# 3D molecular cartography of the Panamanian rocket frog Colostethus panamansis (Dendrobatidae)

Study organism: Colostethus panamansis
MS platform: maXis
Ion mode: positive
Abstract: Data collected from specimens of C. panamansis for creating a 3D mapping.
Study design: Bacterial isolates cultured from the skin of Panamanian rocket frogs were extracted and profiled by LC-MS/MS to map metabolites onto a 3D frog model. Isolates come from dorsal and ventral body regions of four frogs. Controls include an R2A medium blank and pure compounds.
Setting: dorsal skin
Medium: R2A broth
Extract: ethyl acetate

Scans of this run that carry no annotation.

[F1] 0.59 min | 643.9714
635.994, 22; 602.017, 100; 510.692, 30; 481.298, 22; 460.107, 24; 376.889, 21; 354.772, 25; 353.952, 26

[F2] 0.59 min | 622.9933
558.016, 35; 541.007, 11; 540.006, 100; 477.989, 36; 475.993, 22; 455.987, 23; 415.971, 15; 413.976, 15; 393.971, 21; 351.960, 11

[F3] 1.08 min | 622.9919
558.016, 33; 541.008, 11; 540.006, 100; 477.989, 40; 475.994, 20; 455.988, 17; 415.970, 16; 413.975, 14; 393.969, 18; 331.953, 10

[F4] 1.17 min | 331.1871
241.913, 4; 215.131, 7; 214.128, 100; 197.109, 9; 156.086, 15; 155.081, 63; 128.091, 6; 127.093, 8; 119.088, 8; 118.087, 98

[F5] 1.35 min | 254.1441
197.128, 9; 196.116, 18; 195.113, 100; 194.129, 18; 169.134, 11; 168.121, 4; 167.117, 39; 166.133, 4; 125.071, 14; 98.060, 8

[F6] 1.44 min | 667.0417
624.024, 4; 623.030, 15; 622.028, 100; 540.004, 10; 477.991, 3

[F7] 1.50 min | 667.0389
623.030, 23; 622.029, 100; 540.050, 3; 540.001, 11; 477.987, 4; 393.975, 3

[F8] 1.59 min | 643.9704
628.079, 30; 602.022, 100; 562.006, 29; 542.016, 30; 535.653, 33; 522.045, 29; 442.267, 40; 402.815, 38; 400.942, 27; 353.984, 28

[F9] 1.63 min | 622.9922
558.016, 36; 541.009, 15; 540.005, 100; 477.988, 35; 475.993, 21; 455.989, 18; 415.972, 15; 413.976, 15; 393.969, 24; 331.953, 11

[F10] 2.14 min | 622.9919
558.017, 34; 541.009, 12; 540.006, 100; 477.989, 39; 475.992, 23; 455.986, 21; 415.974, 14; 413.979, 15; 393.971, 21; 331.953, 13

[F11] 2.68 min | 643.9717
602.013, 100; 598.786, 36; 522.048, 34

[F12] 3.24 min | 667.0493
623.017, 15; 622.031, 100; 540.001, 12; 475.991, 3

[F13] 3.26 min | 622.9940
558.017, 30; 541.007, 11; 540.005, 100; 477.988, 41; 475.992, 20; 455.985, 19; 415.971, 12; 413.975, 14; 393.969, 24; 331.952, 11

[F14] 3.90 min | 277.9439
264.929, 13; 263.932, 22; 262.931, 100; 260.936, 13; 244.925, 37; 226.912, 24; 219.052, 7; 212.960, 9; 194.858, 7; 191.084, 7

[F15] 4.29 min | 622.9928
558.017, 35; 541.007, 13; 540.007, 100; 477.989, 37; 475.995, 21; 455.988, 16; 415.972, 12; 413.978, 16; 393.969, 22; 331.955, 10

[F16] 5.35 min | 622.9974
558.020, 36; 541.009, 14; 540.007, 100; 477.992, 39; 475.995, 23; 455.988, 20; 415.973, 15; 413.978, 16; 393.973, 27; 331.953, 12

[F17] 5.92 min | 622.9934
558.016, 32; 541.008, 16; 540.005, 100; 477.988, 44; 475.992, 21; 455.986, 20; 415.971, 11; 413.976, 16; 393.969, 25; 331.953, 13

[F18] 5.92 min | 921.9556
683.023, 69; 663.193, 53; 644.006, 58; 622.046, 100; 435.787, 78

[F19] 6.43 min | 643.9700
608.770, 42; 602.017, 100; 546.759, 57; 537.999, 45; 534.774, 71; 518.012, 49; 500.920, 52; 473.686, 57; 449.739, 51; 290.996, 51

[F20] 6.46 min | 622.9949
558.016, 37; 541.006, 13; 540.006, 100; 477.988, 38; 475.993, 19; 455.987, 19; 415.973, 13; 413.975, 15; 393.969, 23; 351.959, 10

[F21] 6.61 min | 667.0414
624.015, 4; 623.022, 20; 622.035, 100; 621.939, 11; 602.035, 5; 540.007, 14; 513.950, 4; 477.981, 5; 331.943, 4; 301.997, 4

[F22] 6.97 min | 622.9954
558.016, 27; 541.006, 12; 540.005, 100; 477.987, 32; 475.993, 23; 455.987, 17; 415.972, 15; 413.978, 14; 393.970, 22; 331.952, 11

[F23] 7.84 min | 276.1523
262.932, 100; 260.958, 61; 259.975, 30; 259.151, 27; 258.973, 99; 244.921, 34; 242.954, 24; 240.964, 55; 222.955, 27; 186.124, 26

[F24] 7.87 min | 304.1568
246.134, 24; 245.127, 100; 218.136, 12; 217.134, 45; 201.114, 8; 200.105, 12; 175.087, 20; 172.114, 6; 120.080, 21; 98.063, 6

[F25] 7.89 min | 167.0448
156.996, 7; 153.022, 10; 152.027, 11; 151.024, 100; 138.987, 11; 135.013, 5; 134.020, 6; 133.014, 43; 104.062, 6; 96.087, 8

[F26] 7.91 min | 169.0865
167.055, 65; 153.014, 32; 152.025, 64; 151.022, 100; 141.105, 44; 134.015, 23; 133.010, 53; 110.081, 24; 104.983, 20; 98.060, 83

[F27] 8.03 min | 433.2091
389.185, 12; 388.178, 48; 387.192, 100; 250.160, 9; 249.158, 12; 223.150, 11; 222.146, 46; 183.098, 11; 164.107, 8; 103.125, 13

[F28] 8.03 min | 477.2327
434.321, 13; 433.212, 38; 432.204, 100; 386.191, 13; 295.185, 15; 294.173, 51; 248.164, 19; 191.105, 34; 183.079, 16; 163.110, 16

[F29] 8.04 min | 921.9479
790.026, 53; 715.974, 51; 650.088, 47; 645.039, 46; 622.034, 100; 602.971, 48; 514.023, 47; 459.035, 46; 395.204, 45; 327.154, 62

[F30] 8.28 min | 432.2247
387.198, 28; 249.168, 13; 222.177, 9; 221.163, 12; 183.131, 15; 182.128, 49; 138.072, 9; 137.071, 100; 125.071, 12; 116.066, 8

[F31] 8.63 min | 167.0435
158.000, 14; 151.023, 100; 139.116, 36; 138.083, 18; 133.013, 55; 127.829, 13; 105.962, 16; 95.056, 12

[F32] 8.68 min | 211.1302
194.115, 9; 183.149, 37; 155.153, 16; 155.078, 24; 154.074, 100; 153.065, 10; 139.133, 11; 138.127, 51; 114.091, 26; 112.026, 7

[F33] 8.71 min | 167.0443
156.994, 12; 153.021, 11; 152.021, 29; 151.022, 100; 134.013, 18; 133.013, 36; 117.937, 11; 114.932, 11; 109.050, 13; 108.060, 16

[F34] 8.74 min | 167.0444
155.019, 11; 154.984, 11; 153.023, 14; 152.023, 16; 151.024, 100; 150.048, 10; 149.046, 33; 148.035, 12; 133.017, 45; 115.008, 12

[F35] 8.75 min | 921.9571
773.291, 25; 712.881, 24; 620.536, 28; 407.487, 27; 392.021, 24; 356.814, 24; 331.129, 28; 233.125, 100; 211.149, 27; 107.968, 29

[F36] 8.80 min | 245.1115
218.139, 4; 217.129, 17; 172.112, 31; 155.078, 9; 154.073, 100; 153.064, 6; 148.073, 6; 131.048, 6; 126.075, 4; 120.081, 43

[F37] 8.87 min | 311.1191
303.124, 14; 239.121, 10; 238.119, 34; 211.144, 14; 205.095, 24; 146.060, 14; 136.076, 100; 120.082, 72; 114.040, 12; 107.049, 33

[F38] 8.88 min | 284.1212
263.909, 12; 205.119, 7; 195.078, 7; 177.093, 7; 162.134, 7; 160.087, 7; 137.043, 8; 132.082, 15; 131.066, 12; 130.065, 100

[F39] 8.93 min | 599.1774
452.983, 9; 407.066, 11; 323.123, 10; 323.055, 32; 322.135, 12; 321.129, 100; 320.227, 9; 319.089, 10; 301.071, 47; 237.119, 10

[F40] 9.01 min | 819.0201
707.433, 9; 649.093, 7; 645.020, 15; 644.017, 100; 574.791, 8; 574.224, 8; 307.134, 14; 299.998, 7; 198.053, 44; 177.061, 8

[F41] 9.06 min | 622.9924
558.019, 31; 541.010, 13; 540.007, 100; 477.989, 37; 475.996, 21; 455.988, 19; 415.971, 14; 413.977, 14; 393.972, 20; 331.953, 12

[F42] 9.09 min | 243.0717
217.080, 12; 216.076, 96; 200.080, 13; 199.070, 9; 198.065, 81; 197.128, 9; 173.092, 17; 172.086, 100; 170.070, 15; 145.076, 15

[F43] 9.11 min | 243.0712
217.079, 17; 216.076, 99; 200.079, 17; 199.070, 13; 198.067, 96; 173.089, 16; 172.086, 100; 170.072, 32; 145.075, 16; 130.065, 12

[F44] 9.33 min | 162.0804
145.083, 20; 144.080, 100; 143.072, 59; 142.066, 9; 130.066, 27; 128.057, 8; 118.065, 10; 117.065, 27; 116.061, 7; 115.056, 22

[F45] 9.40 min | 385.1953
383.203, 79; 240.194, 58; 229.036, 42; 224.175, 42; 203.012, 47; 182.024, 47; 181.021, 100; 140.069, 75; 130.071, 50; 103.052, 47

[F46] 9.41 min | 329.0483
295.078, 10; 247.050, 23; 229.037, 100; 215.020, 29; 211.027, 43; 205.040, 15; 199.023, 11; 197.011, 15; 187.026, 24; 175.004, 10

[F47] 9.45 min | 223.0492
211.015, 23; 209.014, 100; 190.997, 65; 169.955, 31; 162.936, 21; 147.006, 34; 143.083, 22; 140.054, 31; 139.116, 34

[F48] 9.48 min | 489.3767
446.353, 18; 445.352, 37; 444.349, 100; 393.156, 7; 368.297, 6; 304.839, 6; 207.053, 6; 136.053, 7; 111.081, 15; 96.995, 7

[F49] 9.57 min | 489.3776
445.355, 35; 444.349, 100; 426.336, 19; 379.059, 8; 271.076, 7; 258.050, 7; 231.048, 8; 208.110, 7; 188.978, 10; 145.033, 7

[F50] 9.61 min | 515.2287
337.097, 100; 315.046, 92; 256.193, 76; 242.130, 82; 211.977, 74; 209.174, 97; 209.121, 85; 195.030, 86; 171.073, 76; 168.004, 89

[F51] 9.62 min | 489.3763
446.333, 7; 445.355, 38; 444.351, 100; 353.063, 5; 241.035, 5; 222.229, 5; 214.964, 6; 199.120, 6; 188.072, 5; 164.951, 5

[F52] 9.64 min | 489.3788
446.349, 14; 445.349, 32; 444.347, 100; 426.340, 5; 403.172, 6; 351.234, 6; 303.234, 5; 203.128, 5; 195.997, 5; 190.041, 6

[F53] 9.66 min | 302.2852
299.814, 14; 285.293, 18; 284.293, 100; 258.280, 19; 240.266, 23; 148.074, 17; 135.085, 17; 128.999, 14; 112.070, 15; 106.088, 25

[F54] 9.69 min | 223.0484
210.011, 33; 209.011, 100; 208.087, 18; 207.031, 47; 171.015, 22; 160.977, 21; 149.020, 22; 141.936, 27; 132.079, 25; 101.049, 21

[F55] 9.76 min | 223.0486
210.011, 32; 209.014, 92; 195.053, 28; 192.002, 51; 191.003, 100; 178.103, 34; 157.016, 25; 153.025, 22; 149.019, 25; 112.953, 23

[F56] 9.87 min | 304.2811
289.138, 12; 267.097, 8; 259.143, 8; 258.877, 8; 221.111, 8; 213.241, 24; 212.236, 100; 190.094, 9; 175.068, 10; 129.068, 11

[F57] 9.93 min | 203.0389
187.049, 11; 186.049, 97; 185.079, 5; 185.042, 100; 184.034, 6; 171.023, 5; 126.008, 4; 125.006, 12; 109.012, 9; 97.011, 7

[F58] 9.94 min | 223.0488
210.015, 35; 209.012, 100; 208.031, 67; 207.030, 85; 194.991, 26; 191.997, 37; 190.998, 81; 179.064, 28; 169.031, 67; 165.088, 28

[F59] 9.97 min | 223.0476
211.007, 14; 209.011, 63; 208.034, 24; 207.032, 100; 196.974, 27; 191.002, 50; 178.964, 16; 171.014, 13; 139.098, 15; 133.019, 15

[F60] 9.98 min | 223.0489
210.016, 29; 209.012, 100; 208.034, 33; 207.031, 61; 191.000, 57; 180.962, 17; 171.093, 28; 136.068, 18; 126.966, 16; 119.086, 16
